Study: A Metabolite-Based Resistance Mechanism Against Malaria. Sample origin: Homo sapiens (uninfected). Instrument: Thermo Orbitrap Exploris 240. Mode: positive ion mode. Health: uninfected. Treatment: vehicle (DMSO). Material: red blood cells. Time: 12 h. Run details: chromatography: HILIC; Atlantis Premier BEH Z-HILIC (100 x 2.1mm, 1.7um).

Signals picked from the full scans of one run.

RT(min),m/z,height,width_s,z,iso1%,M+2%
0.76,498.3626,7.4e4,6,-,-,-
0.76,581.4046,7.3e4,6,-,-,-
0.76,314.2685,7.0e4,4,-,-,-
0.76,370.2946,6.9e4,4,-,-,-
0.76,348.3105,6.9e4,5,-,-,-
0.76,482.3680,6.8e4,6,-,-,-
0.78,119.0833,6.1e5,5,-,-,-
0.78,119.0853,4.1e5,5,-,-,-
0.78,441.2070,4.0e5,6,1,23,-
0.78,457.2375,3.9e5,6,-,-,-
0.78,446.2531,3.1e5,6,1,33,-
0.78,397.2004,2.8e5,5,1,26,-
0.78,286.9578,2.8e5,4,-,-,-
0.78,499.2601,2.7e5,6,1,23,-
0.78,368.2637,2.6e5,6,-,-,-
0.78,295.1172,2.3e5,6,-,-,-
0.78,514.3151,2.1e5,6,1,30,-
0.78,614.4827,2.0e5,6,-,-,-
0.78,515.3655,2.0e5,5,-,-,-
0.78,135.0801,1.9e5,6,-,-,-
0.78,135.0779,1.9e5,6,-,-,-
0.78,291.2526,1.9e5,5,-,-,-
0.78,284.9608,1.7e5,6,-,-,-
0.78,479.1626,1.7e5,5,-,-,-
0.78,301.1543,1.5e5,5,-,-,-
0.78,544.3624,1.4e5,6,-,-,-
0.78,377.3254,1.4e5,5,-,-,-
0.78,363.3099,1.2e5,6,-,-,-
0.78,115.0680,1.2e5,6,-,-,-
0.78,394.3158,1.1e5,5,-,-,-
0.78,315.1564,1.0e5,6,-,-,-
0.78,476.2442,1.0e5,6,-,-,-
0.78,314.2322,8.9e4,5,-,-,-
0.78,440.3575,8.9e4,6,-,-,-
0.78,352.2688,8.7e4,6,-,-,-
0.78,200.2006,8.0e4,5,-,-,-
0.78,422.3471,7.9e4,6,-,-,-
0.78,420.3314,7.7e4,25,-,-,-
0.78,306.2998,7.6e4,4,-,-,-
0.78,257.1680,7.4e4,4,-,-,-
0.78,653.4257,7.0e4,4,-,-,-
0.78,370.2585,6.9e4,8,-,-,-
0.78,410.3469,6.6e4,5,-,-,-
0.78,546.3738,6.5e4,7,-,-,-
0.78,600.4264,6.4e4,5,-,-,-
0.79,404.2063,6.1e5,5,1,27,-
0.79,322.2584,5.9e5,6,1,29,-
0.79,254.1020,3.7e5,7,-,-,-
0.79,387.1797,3.7e5,6,1,28,-
0.79,625.1775,3.3e5,7,1,32,46
0.79,208.0965,2.2e5,6,-,-,-
0.79,293.1955,1.9e5,5,-,-,-
0.79,210.1122,1.9e5,4,-,-,-
0.79,485.2441,1.8e5,6,-,-,-
0.79,359.1596,1.7e5,7,-,-,-
0.79,310.2220,1.6e5,7,-,-,-
0.79,299.1386,1.6e5,7,-,-,-
0.79,382.2794,1.4e5,6,-,-,-
0.79,338.2532,1.3e5,7,-,-,-
0.79,108.0602,1.2e5,4,-,-,-
0.79,299.1824,1.2e5,5,-,-,-
0.79,440.2109,1.1e5,6,-,-,-
0.79,258.2423,1.1e5,4,-,-,-
0.79,343.1647,1.0e5,8,-,-,-
0.79,435.2119,9.9e4,6,-,-,-
0.79,158.1537,9.3e4,6,-,-,-
0.79,300.2165,8.6e4,5,-,-,-
0.79,675.4391,8.0e4,5,-,-,-
0.79,255.1587,7.9e4,7,-,-,-
0.79,225.1958,7.8e4,6,-,-,-
0.79,391.1862,7.7e4,4,-,-,-
0.79,396.3315,7.7e4,7,-,-,-
0.79,504.2948,7.3e4,4,-,-,-
0.79,450.2019,6.9e4,5,-,-,-
0.79,719.4648,6.8e4,5,-,-,-
0.81,392.2176,2.3e5,5,-,-,-
0.81,178.0860,1.6e5,6,-,-,-
0.81,271.1073,1.6e5,4,-,-,-
0.81,198.1122,1.3e5,6,-,-,-
0.81,279.0929,9.9e4,9,-,-,-
0.81,361.1753,9.1e4,9,-,-,-
0.82,228.1955,6.1e5,7,1,15,-
0.82,80.0493,5.4e5,10,-,-,-
0.82,367.2685,4.3e5,5,-,-,-
0.82,255.1125,2.8e5,8,-,-,-
0.82,480.2125,2.5e5,7,-,-,-
0.82,182.1537,2.5e5,4,-,-,-
0.82,214.1799,2.0e5,5,-,-,-
0.82,82.0649,1.8e5,8,-,-,-
0.82,272.2217,1.8e5,4,-,-,-
0.82,242.2840,1.8e5,5,-,-,-
0.82,331.1284,1.5e5,11,-,-,-
0.82,478.1965,1.4e5,8,-,-,-
0.82,324.2376,1.4e5,5,-,-,-
0.82,657.2544,1.4e5,8,-,-,-
0.82,244.1540,1.4e5,5,-,-,-
0.82,344.2426,1.2e5,7,-,-,-
0.82,288.2529,1.2e5,11,-,-,-
0.82,227.1275,1.1e5,6,-,-,-
0.82,508.2069,1.1e5,7,-,-,-
0.82,369.1416,1.0e5,5,-,-,-
0.82,629.1727,9.9e4,9,-,-,-
0.82,330.2271,9.5e4,7,-,-,-
0.82,316.2113,9.4e4,4,-,-,-
0.82,202.1800,8.4e4,6,-,-,-
0.82,641.2592,8.4e4,7,-,-,-
0.82,450.2691,6.9e4,7,-,-,-
0.82,358.2584,6.9e4,7,-,-,-
0.82,274.1647,6.8e4,6,-,-,-
0.82,346.2218,6.7e4,10,-,-,-
0.82,448.2321,6.5e4,4,-,-,-
0.84,375.1545,5.0e5,8,1,24,-
0.84,272.1125,4.1e5,4,-,-,-
0.84,184.0965,4.0e5,4,-,-,-
0.84,194.0809,3.7e5,7,-,-,-
0.84,249.1693,2.7e5,4,-,-,-
0.84,152.0704,2.6e5,4,-,-,-
0.84,354.2845,2.3e5,4,-,-,-
0.84,200.1642,2.0e5,4,-,-,-
0.84,481.2168,1.7e5,5,-,-,-
0.84,231.1587,1.5e5,4,-,-,-
0.84,370.2794,1.5e5,5,-,-,-
0.84,407.1806,1.3e5,7,-,-,-
0.84,266.1958,1.3e5,3,-,-,-
0.84,116.1068,1.2e5,12,-,-,-
0.84,242.1747,9.6e4,4,-,-,-
0.84,508.4463,9.0e4,6,-,-,-
0.84,317.1492,8.8e4,7,-,-,-
0.84,436.1860,7.3e4,5,-,-,-
0.84,482.2285,6.9e4,5,-,-,-
0.84,256.2996,6.6e4,14,-,-,-
0.86,226.1799,5.6e5,4,-,-,-
0.86,479.2045,3.4e5,6,-,-,-
0.86,318.1674,2.0e5,3,-,-,-
0.86,226.1070,1.4e5,9,-,-,-
0.86,268.2115,1.3e5,6,-,-,-
0.86,389.1701,1.2e5,11,-,-,-
0.86,356.2637,1.1e5,6,-,-,-
0.86,599.2494,8.7e4,6,-,-,-
0.86,288.1801,7.9e4,6,-,-,-
0.86,265.1642,6.7e4,6,-,-,-
0.87,296.2427,5.3e5,5,-,-,-
0.87,273.1668,3.3e5,5,-,-,-
0.87,377.1702,3.2e5,6,-,-,-
0.87,242.1020,2.8e5,6,-,-,-
0.87,540.2333,2.1e5,6,1,26,-
0.87,295.2110,1.9e5,4,-,-,-
0.87,624.1699,1.8e5,6,-,-,-
0.87,212.1642,1.8e5,5,-,-,-
0.87,289.1408,1.7e5,4,-,-,-
0.87,524.2019,1.6e5,5,-,-,-
0.87,452.3726,1.6e5,4,-,-,-
0.87,230.1747,1.5e5,4,-,-,-
0.87,542.2489,1.4e5,7,-,-,-
0.87,422.2281,1.4e5,4,-,-,-
0.87,532.3505,1.1e5,6,-,-,-
0.87,287.1386,1.0e5,6,-,-,-
0.87,454.3883,1.0e5,4,-,-,-
0.87,395.1808,9.5e4,4,-,-,-
0.87,312.2376,9.3e4,5,-,-,-
0.87,576.3764,8.6e4,4,-,-,-
0.87,626.1660,7.8e4,6,-,-,-
0.87,400.2901,7.3e4,5,-,-,-
0.87,466.1965,7.3e4,7,-,-,-
0.87,211.1326,6.9e4,4,-,-,-
0.89,450.3572,5.9e5,5,1,27,-
0.89,224.0914,5.6e5,5,-,-,-
0.89,172.1330,3.7e5,6,-,-,-
0.89,448.3415,3.7e5,5,1,31,-
0.89,528.2331,3.6e5,5,-,-,-
0.89,317.1127,3.4e5,4,-,-,-
0.89,237.1330,2.6e5,4,-,-,-
0.89,285.1230,2.0e5,4,-,-,-
0.89,409.1599,2.0e5,7,-,-,-
0.89,342.2118,1.9e5,5,-,-,-
0.89,240.0863,1.8e5,7,-,-,-
0.89,421.1600,1.8e5,5,-,-,-
0.89,416.2670,1.7e5,6,-,-,-
0.89,629.2597,1.3e5,4,-,-,-
0.89,228.1590,1.3e5,6,-,-,-
0.89,228.1227,1.2e5,4,-,-,-
0.89,496.2072,1.2e5,6,-,-,-
0.89,488.3241,1.1e5,6,-,-,-
0.89,258.2788,1.0e5,6,-,-,-
0.89,526.2175,9.6e4,6,-,-,-
0.89,313.1178,8.9e4,6,-,-,-
0.89,377.1340,8.3e4,6,-,-,-
0.89,371.1000,7.8e4,5,-,-,-
0.89,444.2980,7.4e4,5,-,-,-
0.89,318.1905,6.7e4,9,-,-,-
0.90,198.1486,2.9e5,5,-,-,-
0.90,268.1751,2.8e5,4,-,-,-
0.90,358.2432,2.4e5,4,-,-,-
0.90,494.1915,2.3e5,5,-,-,-
0.90,378.2018,2.3e5,5,-,-,-
0.90,216.1591,2.2e5,5,-,-,-
0.90,370.2431,2.2e5,6,-,-,-
0.90,504.3197,1.9e5,6,-,-,-
0.90,214.2527,1.7e5,5,-,-,-
0.90,355.1259,1.6e5,5,-,-,-
